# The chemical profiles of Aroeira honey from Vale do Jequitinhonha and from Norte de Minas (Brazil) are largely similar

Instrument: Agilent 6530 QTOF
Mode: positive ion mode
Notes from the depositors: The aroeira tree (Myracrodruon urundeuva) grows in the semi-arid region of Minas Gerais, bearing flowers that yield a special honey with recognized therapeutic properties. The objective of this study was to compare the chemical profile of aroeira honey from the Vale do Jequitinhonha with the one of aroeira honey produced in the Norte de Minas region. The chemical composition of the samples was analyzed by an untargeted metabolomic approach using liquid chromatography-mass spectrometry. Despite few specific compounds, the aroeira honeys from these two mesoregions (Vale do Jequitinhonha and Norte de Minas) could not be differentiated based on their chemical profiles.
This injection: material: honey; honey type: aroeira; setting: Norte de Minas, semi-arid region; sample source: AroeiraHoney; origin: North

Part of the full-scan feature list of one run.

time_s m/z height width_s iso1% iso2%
602 440.154 3.1e3 5 36 -
602 180.101 2.4e3 4 - -
602 267.062 2.3e3 22 - -
602 236.090 2.2e3 4 - -
602 288.120 2.0e3 5 - -
602 289.122 1.6e3 21 - -
602 127.072 1.5e3 12 - -
602 461.191 3.2e3 5 29 -
603 490.171 4.2e3 5 31 -
603 198.052 1.3e3 7 - -
604 255.109 2.1e3 3 - -
604 333.143 1.9e3 5 - -
604 579.228 1.8e3 5 - -
604 271.106 5.4e3 3 - -
604 179.068 5.3e3 4 - -
604 429.163 4.6e3 6 33 -
604 167.068 2.2e3 7 - -
604 253.098 1.9e3 5 - -
605 363.197 2.7e3 4 - -
605 155.031 2.5e3 5 - -
605 247.024 2.1e3 4 - -
605 413.074 1.8e3 8 - -
605 579.235 1.8e3 7 - -
605 307.047 1.7e3 4 - -
605 147.042 1.6e3 5 - -
605 387.158 1.5e3 5 - -
605 360.168 1.4e3 4 - -
605 180.072 1.3e3 3 - -
605 259.148 1.3e3 5 - -
605 211.091 1.2e3 6 - -
605 269.126 4.4e3 4 - -
605 357.150 2.0e3 4 - -
605 145.047 1.7e3 9 - -
605 279.158 1.2e3 15 - -
606 293.100 3.6e3 7 - -
606 354.126 1.7e3 7 - -
606 133.062 1.6e3 5 - -
606 259.151 1.3e3 21 - -
606 357.148 2.7e3 7 34 -
606 149.056 1.9e3 10 - -
